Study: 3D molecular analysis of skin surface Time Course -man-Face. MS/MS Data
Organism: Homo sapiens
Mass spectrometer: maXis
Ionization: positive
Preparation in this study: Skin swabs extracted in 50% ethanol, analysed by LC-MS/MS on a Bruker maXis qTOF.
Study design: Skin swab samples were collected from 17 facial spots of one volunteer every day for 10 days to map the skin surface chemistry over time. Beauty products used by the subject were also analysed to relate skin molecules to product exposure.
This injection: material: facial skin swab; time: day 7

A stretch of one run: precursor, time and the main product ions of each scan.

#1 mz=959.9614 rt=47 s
++++, >60%: 959.969
++, 5-25%: 220.064	286.971	321.924	348.721	532.305	634.391	650.960	682.825	741.942	746.052	803.828	807.576	837.715	949.073	957.936
+, <5%: 232.279	768.888

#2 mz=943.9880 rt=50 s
++++, >60%: 943.992
+++, 25-60%: 144.997	278.856	576.721	714.407	794.899	812.299
++, 5-25%: 451.931	503.907	529.049	559.845	676.748	681.650	800.138	808.005	856.303	881.548	906.925
+, <5%: 305.838

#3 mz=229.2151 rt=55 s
++++, >60%: 229.217
+++, 25-60%: 105.070	109.101	115.038	115.960	118.070	118.089	119.088	123.123	128.954	131.106	132.101	134.101	136.120	142.090	144.956	149.134	157.128	159.967	166.109	167.039	169.118	185.154	187.110	187.145	191.179	205.142	206.063	208.123	209.086	209.161	213.108	213.157	227.068	227.093	227.204

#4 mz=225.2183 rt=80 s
++++, >60%: 97.972	115.038	120.078	149.131	153.129	189.127	191.177	223.134
+++, 25-60%: 133.105

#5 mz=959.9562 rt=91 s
++++, >60%: 334.962	362.225	650.169	690.727	706.070	743.738	895.037
+++, 25-60%: 250.064	266.899	278.215	520.991	709.066	715.973	756.154	803.988	957.954

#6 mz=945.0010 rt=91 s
++++, >60%: 944.990
+++, 25-60%: 539.270	676.836	706.678	780.533	932.919
++, 5-25%: 348.821	610.576	757.145	762.412	783.544	869.986	889.087	920.130	928.492

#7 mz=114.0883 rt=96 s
++++, >60%: 114.090
+++, 25-60%: 81.962

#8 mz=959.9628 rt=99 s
++++, >60%: 454.048	650.990	710.306	783.331	784.418	912.977
+++, 25-60%: 485.093	605.496	617.990	662.389	693.968	913.596

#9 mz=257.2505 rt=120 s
++++, >60%: 219.207
+++, 25-60%: 95.080	125.091	132.898	139.112	153.127	167.145	215.195	220.210	237.111	257.249
++, 5-25%: 123.954	177.166	223.976	237.215

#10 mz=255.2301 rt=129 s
++++, >60%: 111.114	112.119	125.094	139.114	143.122	163.150	175.148	188.063	197.027	198.912	208.097	208.933	213.928	215.205	217.078	219.209	231.088	231.936	240.204
+++, 25-60%: 242.195
++, 5-25%: 228.939

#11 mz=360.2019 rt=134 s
++++, >60%: 158.115	167.032	170.063	181.090	197.123	199.067	227.181	245.063	247.139	262.125	274.117	303.140	312.674	316.784	317.071	320.678	348.720	350.667	358.191
+++, 25-60%: 203.120	299.109	303.993	346.142	358.323
++, 5-25%: 246.285

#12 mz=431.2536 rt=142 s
++++, >60%: 99.043	179.047	223.107	360.167	427.180
+++, 25-60%: 141.100	203.105	210.140	246.138	259.155	289.867	302.132	311.141	319.058	362.823	370.204	371.243	380.162	393.758	405.183	415.256	424.227	429.264	429.664
++, 5-25%: 384.837	427.958

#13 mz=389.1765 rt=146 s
++++, >60%: 389.178
+++, 25-60%: 99.896	138.097	194.124	373.147
++, 5-25%: 140.951	158.097	160.005	194.083	226.152	241.078	253.170	263.076	273.942	278.241	293.750	303.178	310.155	311.197	313.230	345.209	347.024	368.013	372.813	373.093	374.167	384.837	386.197	387.163

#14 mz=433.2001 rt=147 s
++++, >60%: 139.053	144.078	165.052	208.114	212.144	216.064	226.958	237.016	240.133	244.200	258.134	265.084	285.183	291.170	300.164	302.987	321.234	343.039	369.033	385.231	415.261	423.740	424.236	425.462	425.885	430.238	431.192
+++, 25-60%: 149.010	205.110	284.122	311.190	319.176	342.195	366.236

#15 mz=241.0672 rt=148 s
++++, >60%: 241.068
+++, 25-60%: 181.046
++, 5-25%: 91.052	101.871	109.103	111.988	112.003	121.101	128.970	129.063	130.007	132.102	139.112	159.064	160.060	160.870	160.991	161.125	177.084	177.951	180.959	182.056	191.122	197.129	198.113	198.138	210.958	213.067	213.809	219.118	223.200	223.934	225.136	230.091	236.934	239.091

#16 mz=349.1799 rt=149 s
++++, >60%: 349.181
+++, 25-60%: 201.128	203.040	240.118	254.909	265.123	289.177	309.802	340.169
++, 5-25%: 110.961	124.050	151.016	153.097	155.089	171.144	171.976	185.081	190.080	223.101	231.170	235.120	235.200	241.063	241.168	269.076	287.099	302.025	311.120	325.167	327.163	333.216	347.106	347.135	347.183	347.261

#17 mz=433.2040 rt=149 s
++++, >60%: 433.206
+++, 25-60%: 130.049	168.003	194.133	199.176	201.122	229.159	280.137	293.181	293.344	379.169	407.968	431.262
++, 5-25%: 169.977	216.132	235.075	263.157	314.172	322.252	430.246	431.151	431.188
+, <5%: 136.063

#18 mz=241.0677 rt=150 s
++++, >60%: 241.068
+++, 25-60%: 181.048	197.130
++, 5-25%: 95.088	107.106	117.008	117.847	121.966	129.065	132.017	132.100	133.087	141.065	147.051	151.072	152.908	182.051	197.086	198.113	198.131	199.047	200.062	201.063	201.187	205.102	205.187	207.070	207.110	212.142	212.185	218.079	222.139	224.211	232.121	239.091

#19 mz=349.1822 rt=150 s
++++, >60%: 349.187
++, 5-25%: 129.149	130.084	178.100	210.192	215.103	227.130	232.925	235.111	237.133	241.137	247.120	249.177	255.118	266.802	287.102	290.926	294.122	301.016	303.185	309.158	309.238	347.154
+, <5%: 224.888

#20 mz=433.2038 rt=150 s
++++, >60%: 433.203
+++, 25-60%: 402.699
++, 5-25%: 110.067	111.057	124.165	149.136	164.975	183.118	183.150	206.996	213.082	215.091	227.772	228.178	256.133	265.892	271.166	302.145	302.212	305.351	321.235	331.677	339.087	350.179	358.232	367.178	372.164	377.176	415.208	416.202	416.251	425.228	429.685	430.944	431.177	431.225

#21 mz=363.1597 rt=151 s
++++, >60%: 77.996	120.074	129.067	143.100	151.033	225.109	226.063	231.112	235.111	251.921	282.230	299.185	303.150	310.193	343.083	360.689	361.169	361.218	361.264
+++, 25-60%: 101.051	208.970	219.153	228.060	231.173	235.075	247.145	249.979	335.815	336.994	342.177	344.179	361.309

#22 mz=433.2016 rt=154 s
++++, >60%: 433.206
++, 5-25%: 100.985	110.072	125.829	133.077	187.074	217.136	220.061	227.123	228.060	235.132	238.972	265.123	267.159	271.094	277.866	279.138	284.125	314.207	328.250	329.112	339.146	366.693	367.033	374.028	376.179	380.414	389.187	392.212	393.178	413.114	415.695	422.229	422.732	431.039	431.531

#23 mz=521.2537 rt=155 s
++++, >60%: 521.257
+++, 25-60%: 133.084	145.849	245.212	259.056	261.136	302.160	302.904	307.152	311.173	323.167	371.223	421.240	442.465	460.172	477.013	498.488	499.324	506.295	507.500	518.604	518.926
++, 5-25%: 169.044	180.034	185.078	247.076	287.146	307.117	384.923	393.151	439.097	480.475	503.317	514.849	518.309	519.161

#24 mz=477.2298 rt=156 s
++++, >60%: 477.232
++, 5-25%: 89.048	147.077	180.066	182.047	193.058	204.128	221.131	233.171	237.083	269.105	269.134	285.129	307.110	346.190	375.153	401.115	401.266	409.094	409.179	414.746	445.509	465.545	466.714	468.746	469.724	473.749	475.149	475.206	475.264	475.692

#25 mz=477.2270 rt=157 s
++++, >60%: 477.230
++, 5-25%: 137.137	179.871	189.069	216.913	222.148	235.126	257.131	261.149	298.923	299.147	326.147	329.130	342.191	346.183	363.214	366.133	367.242	393.194	416.872	419.098	432.139	439.197	448.982	463.272	474.018	474.204	474.724	475.201
+, <5%: 473.784

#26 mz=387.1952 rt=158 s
++++, >60%: 371.232
+++, 25-60%: 101.883	112.045	123.076	173.081	173.136	177.031	185.160	212.086	225.112	225.154	247.119	275.202	301.033	327.187	343.263	357.114	357.272	366.072	372.233	380.185	385.180	385.221
++, 5-25%: 174.104	207.139	262.763	269.801	276.154	294.180	347.881	385.297

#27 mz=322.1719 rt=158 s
++++, >60%: 118.026	158.100	175.101	223.092	262.070	272.314	304.128	306.793	316.182
+++, 25-60%: 207.093	242.071	261.062	273.182	282.156	305.859	319.162	320.122
++, 5-25%: 305.737

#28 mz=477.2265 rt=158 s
++++, >60%: 477.231
++, 5-25%: 76.083	152.001	159.090	191.114	243.138	245.184	257.115	265.091	285.025	299.774	304.059	315.687	346.142	361.203	363.180	375.191	386.220	393.913	408.073	409.332	415.159	418.007	424.842	428.452	469.897	470.186	474.079	474.781	475.349	475.722

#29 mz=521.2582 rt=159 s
++++, >60%: 521.251
++, 5-25%: 147.046	251.024	261.857	278.218	295.810	298.132	302.146	302.191	304.107	306.145	311.187	313.195	317.110	327.090	362.202	369.963	389.167	401.219	404.146	435.193	473.914	476.913	477.199	479.685	481.256	481.662	498.986	503.312	512.936	518.266	518.323	518.731	519.288

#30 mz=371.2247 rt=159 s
++++, >60%: 120.081	152.146	219.138	228.132	243.134	252.173	324.148	352.137	369.232
+++, 25-60%: 133.098	183.147	239.147	326.176	333.179	338.157	353.183	369.175

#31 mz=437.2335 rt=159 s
++++, >60%: 437.238
+++, 25-60%: 370.196
++, 5-25%: 120.081	142.021	142.040	162.911	194.827	215.065	231.094	232.974	263.082	272.120	281.077	285.065	311.190	312.118	321.202	324.173	325.145	331.202	336.198	367.116	368.128	370.047	375.188	385.212	388.304	394.166	399.252	416.186	419.192	434.206	435.189

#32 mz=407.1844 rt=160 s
++++, >60%: 407.188
++, 5-25%: 110.070	123.043	203.122	205.119	239.095	241.066	242.149	276.333	288.209	302.105	323.217	324.145	346.172	348.178	349.193	367.151	388.186	404.194	404.697	405.227

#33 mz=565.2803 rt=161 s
++++, >60%: 565.285
+++, 25-60%: 251.160	265.146	349.200	379.704	481.680	498.933	511.247	558.673	561.532
++, 5-25%: 160.807	201.150	281.277	296.221	304.125	310.173	327.165	347.094	347.914	351.133	351.181	404.194	419.221	468.354	498.835	499.426	521.818	525.069	527.283	546.025	547.174	547.351	559.723	563.345	563.676

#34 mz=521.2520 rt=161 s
++++, >60%: 521.259
++, 5-25%: 109.065	130.050	155.076	204.982	206.913	220.963	222.234	237.209	257.106	267.172	285.052	304.087	307.016	307.110	318.135	400.191	412.322	477.247	479.995	480.475	489.121	496.211	499.137	504.215	517.240	517.576	517.793	518.264	518.989	519.275

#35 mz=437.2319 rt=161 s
++++, >60%: 437.236
+++, 25-60%: 178.911	219.056	227.054	241.094	252.085	252.113	259.181	264.123	271.139	273.001	282.076	319.194	322.045	341.143	379.204	383.074	388.892	415.277
++, 5-25%: 128.884	191.075	201.119	280.144	305.188	331.210	371.166	392.236	413.891	415.224	430.713

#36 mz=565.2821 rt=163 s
++++, >60%: 565.279
++, 5-25%: 86.107	157.001	179.207	199.134	233.022	241.079	246.151	248.979	267.153	281.147	282.076	292.983	348.115	349.126	350.123	360.213	370.135	401.681	417.267	421.183	468.359	469.289	489.240	497.023	499.093	517.037	521.395	527.064	527.265	530.281	544.250	563.354

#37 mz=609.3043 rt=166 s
++++, >60%: 609.305
+++, 25-60%: 188.992	311.131	372.194	419.147	554.944	606.000	606.907
++, 5-25%: 107.960	180.994	200.107	224.026	228.132	235.071	235.138	270.056	291.115	296.033	379.033	394.019	421.849	430.221	470.221	517.236	518.264	565.288	589.283	606.245	606.623	607.349

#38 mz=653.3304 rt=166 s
++++, >60%: 653.330
+++, 25-60%: 97.992	200.079	238.084	248.088	372.244	427.089	430.811	434.861	437.243	484.190	494.514	520.581	521.252	605.212	613.959	642.996	644.359	651.102	651.327	651.381
++, 5-25%: 276.048	351.207	390.149	392.196	407.221	409.215	436.976	451.139	486.224	501.697	516.204	562.079	566.291	641.816	650.878

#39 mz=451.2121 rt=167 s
++++, >60%: 451.210
+++, 25-60%: 393.210
++, 5-25%: 100.071	169.140	239.086	249.117	253.290	260.146	267.126	277.130	293.170	318.973	322.087	324.697	333.063	336.081	338.168	351.151	370.208	371.024	387.257	390.204	394.794	398.162	412.297	421.158	430.386	448.724	449.129	449.237	449.366

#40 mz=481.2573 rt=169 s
++++, >60%: 481.258
++, 5-25%: 103.052	131.071	132.030	137.058	181.095	222.059	226.081	241.069	242.080	251.128	264.149	265.114	281.151	282.086	297.109	316.122	340.683	352.170	387.171	395.000	426.222	427.291	430.915	442.314	463.285	475.332	477.861	478.265	479.242	479.729
